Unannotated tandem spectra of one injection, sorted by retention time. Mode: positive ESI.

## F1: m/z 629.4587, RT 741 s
[147.117, 73]; [233.077, 999]; [289.173, 67]; [291.193, 127]; [319.189, 313]; [333.206, 65]; [343.225, 651]; [344.230, 190]; [345.206, 328]; [346.210, 77]; [347.221, 320]; [348.222, 72]; [627.500, 361]; [629.459, 667]

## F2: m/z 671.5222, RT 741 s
[307.186, 131]; [319.190, 339]; [329.210, 839]; [330.215, 185]; [331.190, 159]; [347.222, 123]; [359.220, 153]; [361.238, 525]; [362.236, 112]; [415.285, 359]; [603.498, 114]; [668.555, 353]; [669.541, 573]; [671.525, 999]

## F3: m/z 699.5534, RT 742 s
[233.080, 170]; [361.238, 180]; [387.253, 547]; [388.257, 152]; [389.232, 209]; [403.248, 140]; [415.287, 169]; [629.456, 223]; [696.491, 881]; [696.991, 613]; [697.498, 414]; [697.536, 558]; [697.995, 157]; [699.552, 999]

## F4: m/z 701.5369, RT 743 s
[359.220, 196]; [361.197, 132]; [361.238, 120]; [363.217, 170]; [387.250, 405]; [388.254, 98]; [389.232, 206]; [403.244, 155]; [415.283, 103]; [417.266, 106]; [431.276, 110]; [698.545, 226]; [699.551, 844]; [701.536, 999]

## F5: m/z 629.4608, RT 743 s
[233.076, 999]; [234.080, 84]; [261.144, 87]; [289.179, 185]; [291.191, 193]; [319.191, 485]; [333.207, 148]; [343.226, 699]; [344.230, 137]; [345.207, 358]; [347.219, 278]; [627.498, 514]; [627.949, 145]; [629.458, 668]

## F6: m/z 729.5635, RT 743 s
[387.218, 198]; [389.232, 199]; [391.247, 392]; [392.253, 93]; [399.220, 83]; [401.232, 173]; [403.249, 395]; [404.251, 84]; [417.266, 119]; [685.440, 272]; [686.439, 205]; [726.574, 265]; [727.550, 913]; [729.561, 999]

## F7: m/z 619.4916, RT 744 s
[219.062, 212]; [263.163, 89]; [277.176, 42]; [291.193, 153]; [393.970, 69]; [415.977, 45]; [455.991, 80]; [475.995, 109]; [477.989, 157]; [540.008, 347]; [558.013, 114]; [616.503, 91]; [617.456, 348]; [619.492, 999]

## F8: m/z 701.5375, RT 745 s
[347.218, 85]; [349.199, 79]; [359.221, 329]; [361.198, 186]; [361.233, 80]; [363.216, 195]; [387.252, 282]; [389.231, 315]; [403.246, 140]; [431.277, 91]; [697.992, 127]; [698.534, 164]; [699.550, 739]; [701.537, 999]

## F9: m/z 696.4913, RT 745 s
[233.078, 102]; [359.221, 143]; [383.219, 178]; [385.237, 75]; [387.254, 76]; [389.230, 66]; [413.268, 62]; [415.282, 79]; [539.442, 91]; [629.452, 173]; [630.456, 55]; [693.495, 139]; [694.499, 64]; [696.492, 999]

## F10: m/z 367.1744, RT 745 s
[123.042, 388]; [123.083, 212]; [181.081, 404]; [193.086, 432]; [195.099, 272]; [197.078, 292]; [209.076, 230]; [223.094, 336]; [237.110, 999]; [251.129, 230]; [255.120, 290]; [311.295, 642]; [365.155, 396]; [365.195, 701]

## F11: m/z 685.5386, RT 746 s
[317.174, 999]; [318.176, 156]; [343.192, 128]; [345.205, 400]; [347.219, 318]; [359.222, 327]; [361.236, 889]; [362.242, 119]; [373.236, 289]; [403.249, 137]; [431.276, 100]; [617.450, 133]; [683.527, 389]; [685.539, 934]

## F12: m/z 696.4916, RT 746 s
[285.180, 116]; [359.220, 315]; [383.220, 127]; [385.238, 152]; [387.255, 127]; [413.267, 129]; [415.280, 120]; [629.451, 124]; [680.621, 118]; [693.495, 198]; [693.555, 164]; [693.981, 99]; [694.495, 95]; [696.493, 999]

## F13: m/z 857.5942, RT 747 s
[123.046, 14]; [283.257, 16]; [720.603, 63]; [721.614, 27]; [853.592, 23]; [853.640, 30]; [854.654, 55]; [855.113, 15]; [855.632, 100]; [857.591, 999]

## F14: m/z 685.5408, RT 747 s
[315.157, 90]; [317.173, 991]; [318.176, 219]; [343.193, 92]; [345.205, 421]; [346.208, 88]; [347.221, 248]; [359.222, 215]; [361.238, 565]; [373.237, 221]; [403.246, 113]; [617.457, 83]; [683.526, 377]; [685.538, 999]

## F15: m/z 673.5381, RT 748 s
[307.189, 121]; [315.160, 107]; [319.189, 999]; [320.196, 141]; [329.208, 83]; [331.189, 187]; [347.225, 85]; [359.222, 220]; [361.237, 258]; [387.253, 92]; [415.283, 244]; [670.512, 223]; [671.525, 998]; [673.537, 944]

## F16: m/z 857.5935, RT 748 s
[197.077, 13]; [283.262, 24]; [515.337, 19]; [720.616, 53]; [721.617, 29]; [853.650, 27]; [854.664, 43]; [855.654, 91]; [857.590, 999]

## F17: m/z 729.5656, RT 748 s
[385.234, 124]; [386.239, 126]; [389.231, 329]; [391.249, 360]; [392.250, 163]; [401.231, 389]; [402.240, 74]; [403.243, 191]; [415.248, 150]; [685.435, 220]; [686.440, 175]; [726.569, 251]; [727.552, 899]; [729.561, 999]

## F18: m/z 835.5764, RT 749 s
[283.261, 36]; [284.264, 12]; [421.237, 9]; [499.284, 11]; [501.283, 10]; [581.425, 11]; [831.644, 20]; [832.624, 25]; [832.656, 30]; [833.607, 33]; [833.650, 26]; [835.577, 999]

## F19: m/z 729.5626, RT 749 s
[385.238, 166]; [386.240, 231]; [387.217, 159]; [389.230, 254]; [391.248, 608]; [401.230, 257]; [403.247, 327]; [404.253, 110]; [415.244, 165]; [685.436, 282]; [686.441, 192]; [726.569, 322]; [727.552, 929]; [729.560, 999]

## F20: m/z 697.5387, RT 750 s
[280.264, 138]; [359.220, 999]; [360.222, 219]; [361.236, 359]; [369.239, 277]; [383.218, 148]; [385.237, 263]; [389.230, 151]; [413.276, 260]; [415.281, 209]; [680.621, 252]; [694.566, 158]; [695.523, 310]; [697.539, 880]

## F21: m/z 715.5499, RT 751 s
[345.209, 42]; [375.218, 78]; [375.251, 53]; [377.231, 46]; [389.228, 66]; [390.231, 43]; [401.231, 79]; [403.247, 148]; [404.251, 59]; [429.260, 92]; [431.279, 867]; [432.283, 164]; [713.537, 430]; [715.549, 999]

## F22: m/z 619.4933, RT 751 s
[283.168, 141]; [311.199, 89]; [331.957, 44]; [393.973, 57]; [413.982, 61]; [415.977, 54]; [455.988, 84]; [475.997, 70]; [477.993, 119]; [540.008, 378]; [558.017, 114]; [616.504, 75]; [617.472, 89]; [619.491, 999]

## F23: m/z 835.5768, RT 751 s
[197.079, 13]; [283.262, 22]; [311.147, 12]; [553.347, 14]; [831.614, 12]; [831.649, 21]; [832.642, 40]; [833.613, 29]; [833.652, 42]; [835.577, 999]

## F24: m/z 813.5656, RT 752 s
[264.267, 11]; [283.266, 26]; [284.267, 17]; [469.256, 10]; [471.275, 12]; [475.294, 9]; [485.289, 53]; [486.287, 16]; [501.286, 14]; [810.590, 24]; [810.804, 11]; [811.608, 158]; [811.701, 26]; [813.564, 999]

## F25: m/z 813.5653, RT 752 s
[283.263, 44]; [284.268, 12]; [470.255, 10]; [471.273, 10]; [473.292, 13]; [475.295, 11]; [485.295, 73]; [486.299, 12]; [810.590, 37]; [810.679, 14]; [810.821, 23]; [811.056, 11]; [811.606, 149]; [813.564, 999]

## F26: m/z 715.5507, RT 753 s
[375.217, 63]; [375.251, 65]; [376.254, 34]; [377.231, 41]; [389.231, 72]; [401.231, 72]; [403.247, 128]; [404.249, 37]; [429.261, 87]; [431.278, 984]; [432.281, 262]; [712.564, 63]; [713.541, 377]; [715.550, 999]

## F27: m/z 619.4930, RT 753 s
[283.169, 227]; [311.198, 208]; [331.957, 67]; [393.973, 77]; [413.977, 72]; [415.974, 77]; [455.991, 77]; [475.995, 88]; [477.990, 200]; [540.008, 483]; [558.021, 167]; [616.501, 119]; [617.480, 169]; [619.493, 999]

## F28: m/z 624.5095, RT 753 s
[283.167, 104]; [284.171, 21]; [311.199, 133]; [312.202, 17]; [331.952, 15]; [393.973, 33]; [415.975, 23]; [455.991, 21]; [475.996, 29]; [477.991, 38]; [540.008, 124]; [541.012, 21]; [558.020, 50]; [622.031, 999]

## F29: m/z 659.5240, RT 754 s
[305.172, 29]; [317.178, 16]; [319.190, 130]; [320.194, 23]; [345.206, 23]; [345.240, 34]; [347.220, 999]; [348.224, 218]; [349.226, 21]; [590.551, 21]; [656.522, 16]; [657.510, 69]; [659.523, 329]

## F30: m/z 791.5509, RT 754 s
[179.072, 9]; [283.266, 18]; [284.267, 10]; [418.252, 22]; [449.288, 27]; [483.276, 8]; [485.290, 10]; [720.615, 118]; [721.617, 76]; [722.622, 13]; [787.600, 22]; [788.600, 41]; [789.608, 65]; [791.550, 999]

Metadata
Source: Homo sapiens
Instrument: maXis
Preparation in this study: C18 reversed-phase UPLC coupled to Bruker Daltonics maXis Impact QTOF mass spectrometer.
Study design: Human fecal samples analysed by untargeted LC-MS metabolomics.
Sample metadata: method: C18 reversed-phase UPLC, Bruker maXis Impact QTOF; material: feces
Title: ONR - Human- QTOF
Repository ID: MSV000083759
